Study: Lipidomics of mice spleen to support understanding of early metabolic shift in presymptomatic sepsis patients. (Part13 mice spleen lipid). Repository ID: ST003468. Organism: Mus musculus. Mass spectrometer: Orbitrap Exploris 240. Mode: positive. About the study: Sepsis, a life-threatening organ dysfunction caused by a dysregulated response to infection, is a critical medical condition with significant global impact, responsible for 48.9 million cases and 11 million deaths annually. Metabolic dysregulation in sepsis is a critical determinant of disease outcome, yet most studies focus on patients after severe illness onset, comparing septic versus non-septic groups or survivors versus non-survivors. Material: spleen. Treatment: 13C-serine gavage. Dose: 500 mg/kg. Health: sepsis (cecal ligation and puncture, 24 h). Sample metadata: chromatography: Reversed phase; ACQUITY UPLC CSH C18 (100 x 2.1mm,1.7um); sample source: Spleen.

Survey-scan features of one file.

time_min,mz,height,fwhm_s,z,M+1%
1.16,366.321,5.1e5,5,1,26
1.16,482.324,3.8e5,4,1,32
1.17,438.343,1.5e6,3,1,23
1.17,418.353,5.2e5,7,1,23
1.17,395.277,5.1e5,7,1,20
1.17,373.295,2.8e5,6,1,24
1.17,390.321,2.1e5,4,-,-
1.18,600.468,6.6e5,6,1,36
1.18,556.304,3.9e5,4,1,35
1.19,305.269,4.8e5,5,1,19
1.20,556.442,6.8e5,7,1,33
1.20,366.337,5.4e5,4,1,21
1.20,394.316,3.6e5,4,1,27
1.20,377.290,3.5e5,3,1,24
1.21,227.201,2.2e5,5,-,-
1.23,512.416,7.0e5,7,1,33
1.24,300.290,2.0e6,3,1,22
1.24,415.073,4.0e5,4,1,34
1.24,450.358,2.7e5,5,1,31
1.24,504.308,2.2e5,5,1,27
1.25,776.573,3.6e5,4,1,40
1.25,746.563,2.6e5,11,1,33
1.26,468.389,7.2e5,8,1,30
1.26,359.125,3.9e5,6,1,37
1.26,415.187,2.1e5,6,1,31
1.27,732.547,6.2e5,4,1,46
1.27,923.571,3.8e5,7,2,89
1.27,616.050,3.6e5,14,3,103
1.27,215.083,1.9e5,3,-,-
1.28,341.248,7.3e5,6,1,28
1.28,702.536,2.8e5,11,1,37
1.28,404.316,2.5e5,5,1,33
1.29,688.521,1.0e6,4,1,35
1.29,548.386,8.6e5,5,1,36
1.29,424.363,5.8e5,7,1,25
1.29,492.324,4.9e5,4,1,26
1.29,475.297,4.3e5,3,1,43
1.29,284.331,4.1e5,5,1,21
1.29,381.240,3.8e5,5,1,32
1.29,621.476,2.9e5,5,1,33
1.30,370.295,2.9e5,4,-,-
1.31,293.247,5.0e5,4,1,22
1.31,460.297,2.3e5,4,-,-
1.31,333.242,2.1e5,7,-,-
1.31,387.208,1.9e5,3,-,-
1.32,644.494,1.4e6,4,1,35
1.32,363.310,3.9e5,6,1,20
1.32,298.347,2.9e5,5,1,20
1.32,380.337,2.5e5,6,1,39
1.34,524.335,3.1e5,4,1,30
1.34,431.104,2.2e5,5,1,39
1.34,462.298,2.2e5,4,-,-
1.34,442.368,2.1e5,4,-,-
1.34,505.268,2.0e5,3,-,-
1.35,600.468,2.3e6,4,1,32
1.35,580.292,3.7e5,5,1,28
1.35,634.291,3.5e5,3,-,-
1.35,466.141,2.3e5,3,-,-
1.36,518.322,9.7e5,4,1,32
1.36,302.305,8.5e5,4,1,25
1.36,570.458,5.2e5,11,1,31
1.36,658.510,4.0e5,11,1,34
1.36,319.284,2.7e5,9,-,-
1.36,267.211,2.6e5,3,-,-
1.36,534.296,2.2e5,3,-,-
1.36,311.294,1.9e5,4,-,-
1.37,357.240,1.6e6,4,1,25
1.37,530.324,1.1e6,4,1,40
1.37,285.221,8.7e5,4,1,21
1.37,286.310,6.2e5,3,-,-
1.37,380.316,5.8e5,3,1,26
1.37,476.374,5.2e5,4,-,-
1.37,373.214,4.9e5,3,-,-
1.37,394.332,2.3e5,3,-,-
1.38,526.431,5.8e5,12,-,-
1.38,309.242,5.8e5,5,1,20
1.38,449.078,4.1e5,3,-,-
1.38,594.377,3.0e5,5,1,31
1.38,356.352,2.6e5,3,-,-
1.38,277.216,2.0e5,5,-,-
1.39,431.068,3.3e5,3,-,-
1.40,270.315,1.2e6,3,-,-
1.40,219.174,4.7e5,3,-,-
1.41,375.096,7.9e5,5,-,-
1.41,614.484,7.1e5,9,-,-
1.41,241.074,6.3e5,4,-,-
1.41,551.381,3.0e5,6,-,-
1.41,527.434,2.8e5,8,-,-
1.42,227.022,2.0e6,5,-,-
1.42,248.059,2.0e6,4,-,-
1.42,494.173,1.8e6,4,1,43
1.42,282.051,1.3e6,4,-,-
1.42,283.048,1.2e6,3,-,-
1.42,528.392,1.1e6,4,-,-
1.42,207.033,1.0e6,5,-,-
1.42,226.042,8.6e5,4,-,-
1.42,322.078,8.3e5,3,-,-
1.42,341.109,7.5e5,4,-,-
1.42,227.040,6.9e5,5,-,-
1.42,250.038,5.3e5,4,-,-
1.42,623.064,5.1e5,5,-,-
1.42,462.147,4.8e5,4,-,-
1.42,489.128,3.6e5,3,-,-
1.42,549.375,3.2e5,4,-,-
1.42,553.196,2.9e5,5,-,-
1.42,432.086,2.9e5,5,-,-
1.42,228.021,2.9e5,4,-,-
1.42,249.059,2.7e5,4,-,-
1.42,389.397,2.1e5,69,-,-
1.43,576.332,1.9e6,3,1,43
1.43,203.086,1.5e6,4,-,-
1.43,342.337,7.1e5,3,-,-
1.43,283.030,5.4e5,5,-,-
1.43,552.196,4.4e5,6,-,-
1.43,343.263,3.7e5,5,-,-
1.43,424.288,3.2e5,4,-,-
1.43,214.918,3.1e5,71,-,-
1.43,730.532,2.8e5,5,-,-
1.43,285.010,2.4e5,4,-,-
1.44,256.300,1.9e6,4,-,-
1.44,558.319,1.1e6,3,1,15
1.44,590.348,7.5e5,4,-,-
1.44,229.001,6.8e5,4,-,-
1.44,339.289,3.0e5,5,-,-
1.46,438.379,5.9e5,13,-,-
1.46,489.107,2.8e5,2,-,-
1.46,490.410,2.3e5,2,-,-
1.46,439.303,2.3e5,5,-,-
1.47,357.300,4.1e5,3,-,-
1.48,487.352,1.0e6,4,1,26
1.48,407.337,7.4e5,3,-,-
1.48,336.326,3.8e5,5,-,-
1.49,642.478,2.0e5,3,-,-
1.50,480.309,2.3e6,4,1,27
1.50,452.374,1.3e6,5,1,29
1.50,526.314,4.6e5,4,1,27
1.50,394.353,2.6e5,15,-,-
1.50,508.303,2.0e5,3,-,-
1.51,380.337,1.6e6,3,1,22
1.51,368.352,8.9e5,4,1,30
1.51,482.405,5.9e5,17,-,-
1.51,436.400,5.9e5,3,1,23
1.51,352.321,5.3e5,4,1,25
1.51,686.574,4.5e5,3,1,48
1.51,387.205,4.3e5,3,1,21
1.51,408.368,4.1e5,3,1,22
1.51,286.310,2.7e5,4,1,32
1.51,425.410,2.4e5,4,1,27
1.51,287.158,2.1e5,4,-,-
1.52,548.371,1.4e6,5,1,29
1.52,523.097,7.6e5,4,1,45
1.52,540.124,6.4e5,3,1,44
1.52,480.344,6.1e5,5,1,33
1.52,324.290,4.2e5,4,1,29
1.52,431.068,2.9e5,4,1,39
1.52,359.256,2.1e5,4,-,-
1.52,568.156,2.0e5,4,-,-
1.53,319.264,6.2e5,4,1,23
1.53,344.352,3.6e5,4,1,20
1.55,319.284,1.9e6,3,1,19
1.55,412.379,8.0e5,4,1,29
1.55,336.311,4.6e5,4,1,19
1.55,392.374,3.8e5,3,1,27
1.55,333.300,2.9e5,13,1,26
1.55,364.342,2.5e5,4,1,21
1.56,373.081,2.9e5,3,1,30
1.56,414.358,2.9e5,5,1,26
1.56,377.326,2.6e5,15,1,21
1.57,654.332,1.9e6,3,1,35
1.57,710.395,9.4e5,4,1,43
1.57,637.305,5.7e5,3,1,37
1.57,682.364,5.3e5,3,1,39
1.57,696.380,2.3e5,3,1,38
1.59,482.361,4.2e5,5,1,26
1.60,510.356,5.6e5,5,1,27
1.61,275.258,2.5e5,3,-,-
1.62,438.298,1.7e6,5,1,26
1.66,508.376,5.6e5,5,1,33
1.66,441.321,3.9e5,4,1,25
1.66,481.314,2.8e5,4,1,27
1.66,381.300,2.6e5,4,1,25
1.67,504.390,5.6e5,3,1,37
1.67,532.421,4.4e5,4,1,33
1.67,219.174,3.5e5,9,-,-
1.67,476.358,2.4e5,4,1,37
1.70,464.314,9.1e5,5,1,25
1.71,488.410,3.4e5,4,1,31
1.71,523.097,3.3e5,6,1,46
1.72,505.087,3.2e5,5,1,47
1.72,385.272,2.9e5,5,1,24
1.72,540.124,2.7e5,4,1,47
1.72,600.403,2.1e5,5,1,40
1.73,345.279,8.5e5,5,1,25
1.73,650.439,3.4e5,11,1,38
1.74,462.313,6.5e5,4,1,30
1.74,389.224,2.5e5,4,1,24
1.74,434.282,2.1e5,4,1,31
1.78,760.579,2.1e5,5,1,44
1.80,464.410,6.6e5,4,1,32
1.81,369.200,1.6e6,3,1,24
1.81,282.905,2.8e5,32,-,-
1.82,354.337,3.8e5,6,1,29
1.82,716.552,3.6e5,4,1,40
1.82,521.118,2.6e5,5,1,53
1.83,300.290,5.8e5,4,1,20
1.84,930.636,3.7e5,4,1,48
1.86,672.526,4.2e5,4,1,46
1.88,523.097,8.3e5,4,1,48
1.88,886.609,6.6e5,5,1,50
1.88,568.155,2.7e5,3,1,43
1.89,540.160,2.9e5,5,-,-
1.90,430.276,2.3e5,4,1,26
1.91,408.293,2.3e6,4,1,27
1.91,470.215,1.2e6,4,1,25
1.91,628.499,6.4e5,4,1,34
1.92,842.583,9.5e5,5,1,50
1.92,427.303,9.1e5,3,1,25
1.92,387.311,6.5e5,3,1,24
1.92,450.379,4.5e5,3,1,30
1.92,546.353,4.3e5,4,1,30
1.92,530.384,2.1e5,4,1,48
1.92,608.323,2.0e5,5,1,32
1.94,454.389,1.5e6,5,1,31
1.94,798.557,1.0e6,5,1,47
1.94,584.473,6.9e5,5,1,35
1.94,427.426,3.0e5,3,-,-
1.95,314.342,1.1e6,4,1,22
1.95,846.615,2.6e5,4,1,38
1.96,369.200,1.1e6,3,1,24
1.96,326.305,3.6e5,4,-,-
1.99,754.531,1.1e6,6,1,61
2.00,550.387,1.3e6,5,-,-
2.00,224.128,1.2e6,84,-,-
2.00,268.978,8.8e5,5,-,-
2.01,224.063,2.0e6,3,-,-
2.01,248.059,1.4e6,5,-,-
2.01,267.000,1.1e6,3,-,-
2.01,540.447,1.1e6,5,-,-
2.01,581.188,9.5e5,5,-,-
2.01,429.089,8.6e5,5,-,-
2.01,285.009,8.5e5,5,-,-
2.02,203.086,2.3e6,5,-,-
2.02,227.022,1.9e6,3,-,-
2.02,503.107,1.5e6,3,1,45
2.02,225.061,1.5e6,5,-,-
2.02,580.192,7.1e5,3,-,-
2.02,758.563,6.9e5,3,-,-
2.02,600.218,6.5e5,5,-,-
2.02,626.215,5.8e5,6,-,-
2.03,583.177,6.3e5,5,-,-
2.03,598.187,6.1e5,5,-,-
2.03,227.451,4.9e5,7,-,-
2.04,546.399,1.3e6,3,-,-
2.04,710.505,8.2e5,4,-,-
2.04,587.203,7.6e5,5,-,-
2.05,518.369,2.1e6,4,-,-
2.05,574.431,1.7e6,4,1,28
2.05,523.324,1.2e6,3,-,-
2.05,496.421,1.1e6,4,1,22
2.07,666.479,4.8e5,3,-,-
2.07,526.431,2.2e5,18,-,-
2.08,523.098,4.4e5,4,1,45
2.08,270.315,4.4e5,4,-,-
2.08,667.480,3.5e5,5,2,52
2.08,480.405,2.2e5,5,-,-
2.08,616.142,2.2e5,5,-,-
2.09,540.123,3.4e5,5,-,-
2.09,597.116,3.1e5,5,-,-
2.09,422.399,2.6e5,4,-,-
2.09,282.905,2.4e5,5,-,-
2.11,452.394,8.4e5,4,1,27
2.11,645.467,2.0e5,4,2,79
2.11,622.453,2.0e5,5,-,-
2.12,670.510,8.4e5,4,1,53
2.14,714.605,2.2e6,2,1,50
2.14,728.625,5.1e5,3,-,-
2.14,741.640,3.5e5,2,-,-
2.14,623.454,2.5e5,5,2,61
2.15,693.536,1.1e6,7,1,17
2.15,678.470,3.2e5,5,1,43
2.15,576.402,2.9e5,5,-,-
2.15,484.229,2.0e5,7,-,-
2.16,626.484,8.4e5,5,1,34
2.16,704.585,5.4e5,6,-,-
2.16,496.340,2.2e5,5,-,-
2.17,735.485,1.5e6,5,1,41
2.17,762.504,1.3e6,3,1,39
2.17,1037.772,1.0e6,3,1,58
2.17,680.535,8.7e5,3,2,84
2.17,797.476,8.3e5,5,1,39
2.17,729.536,7.9e5,4,1,49
2.17,685.030,7.1e5,2,-,-
2.17,399.259,6.2e5,5,1,25
2.17,769.472,6.1e5,4,1,38
2.17,369.241,4.9e5,4,1,23
2.17,729.486,4.1e5,5,1,38
2.17,408.368,3.4e5,6,1,30
2.17,706.990,3.3e5,3,-,-
2.17,813.501,3.0e5,5,1,65
2.17,391.342,2.9e5,5,-,-
2.17,1036.775,2.8e5,3,-,-
2.17,748.994,2.7e5,3,2,80
2.17,413.324,2.5e5,4,-,-
2.17,891.103,2.4e5,3,2,80
2.18,331.284,1.7e6,4,1,21
2.18,685.521,1.5e6,5,1,28
2.18,683.544,1.5e6,3,1,29
2.18,714.473,1.4e6,5,1,44
2.18,712.515,7.3e5,4,-,-
2.18,706.507,6.3e5,7,-,-
2.18,798.426,4.8e5,5,1,48
2.18,447.099,4.4e5,5,1,33
2.18,425.223,3.0e5,7,1,22
2.18,432.227,3.0e5,4,-,-
2.18,712.590,2.6e5,6,-,-
2.18,515.161,2.4e5,7,-,-
2.18,688.524,2.2e5,3,-,-
2.18,601.440,2.1e5,4,2,58
2.18,913.631,2.0e5,5,2,106
2.18,433.210,1.9e5,4,-,-
2.19,499.189,5.3e5,7,-,-
2.19,401.247,3.6e5,8,-,-
2.19,669.548,3.5e5,5,1,40
2.19,709.541,3.0e5,6,-,-
2.19,651.536,2.8e5,6,1,39
2.19,705.588,2.8e5,6,1,26
2.19,875.472,2.2e5,6,1,46
2.19,815.477,2.1e5,6,1,62
2.19,736.453,2.0e5,5,-,-
2.19,791.453,2.0e5,6,-,-
2.21,483.226,6.6e5,8,-,-
2.21,236.168,3.1e5,8,-,-
2.22,582.458,1.3e6,5,1,36
2.22,614.143,5.3e5,5,1,51
2.22,408.309,4.3e5,4,1,26
2.22,597.116,2.9e5,5,-,-
2.24,714.605,1.9e6,3,1,48
2.24,742.637,1.5e6,4,1,47
2.24,431.384,6.7e5,4,1,22
2.24,728.623,5.6e5,3,1,35
2.24,228.196,5.6e5,4,-,-
2.24,505.086,5.3e5,5,1,52
2.24,541.124,5.0e5,6,-,-
2.24,459.416,4.5e5,4,1,23
2.24,542.122,4.3e5,6,1,30
2.24,713.612,3.4e5,3,-,-
2.24,741.640,3.1e5,5,-,-
2.24,579.427,2.4e5,5,2,61
2.24,389.397,2.1e5,49,-,-
2.25,448.185,8.4e5,3,1,34
2.25,476.217,7.4e5,4,1,47
2.25,347.316,3.6e5,5,-,-
2.25,778.673,3.0e5,3,1,50
2.25,375.095,2.2e5,5,-,-
2.26,690.141,8.0e5,5,1,63
2.26,568.155,4.1e5,5,1,51
2.26,484.417,2.8e5,3,-,-
2.27,523.097,7.6e5,6,1,46
2.27,718.172,3.9e5,4,1,65
2.27,568.442,2.2e5,5,-,-
2.27,557.414,2.0e5,3,2,54
2.28,538.431,1.3e6,5,1,27
2.28,540.124,1.1e6,6,-,-
2.28,510.392,2.2e5,6,1,36
2.30,532.355,1.9e5,3,1,30
2.31,538.388,2.6e5,7,1,35
2.33,725.278,2.8e5,4,1,63
2.33,524.416,2.2e5,5,1,38
2.35,494.405,9.9e5,4,1,27
2.35,466.329,9.8e5,5,1,26
2.35,874.483,3.1e5,4,1,58
2.36,424.415,1.3e6,4,1,31
2.36,519.139,8.1e5,5,1,50
2.36,554.442,7.0e5,4,1,35
2.36,463.131,3.9e5,7,-,-
2.36,481.353,3.3e5,5,1,27
2.36,498.379,3.0e5,5,1,32
2.36,480.157,2.8e5,5,1,47
2.36,547.083,2.1e5,4,1,49
2.37,704.191,3.4e5,4,1,63
2.39,466.426,1.1e6,4,1,33
2.39,480.389,2.0e5,5,1,30
2.40,597.116,2.9e5,5,1,47
2.41,690.141,5.8e5,4,1,61
2.41,450.379,4.7e5,4,1,25
2.42,429.089,1.6e6,5,1,38
2.42,447.099,7.2e5,4,1,36
2.42,559.132,2.7e5,5,1,47
2.43,582.207,1.3e6,4,1,51
2.43,431.384,4.1e5,3,1,24
2.43,228.196,2.5e5,4,1,12
2.43,575.105,2.3e5,5,1,44
2.44,459.416,3.3e5,4,1,28
2.46,484.436,8.1e5,4,1,30
2.50,660.485,2.6e5,5,1,37
2.52,405.245,2.2e5,4,-,-
2.52,498.378,1.9e5,3,1,34
2.53,554.443,4.4e5,4,1,34
2.55,556.459,5.3e5,9,1,41
2.55,500.395,2.5e5,4,1,36
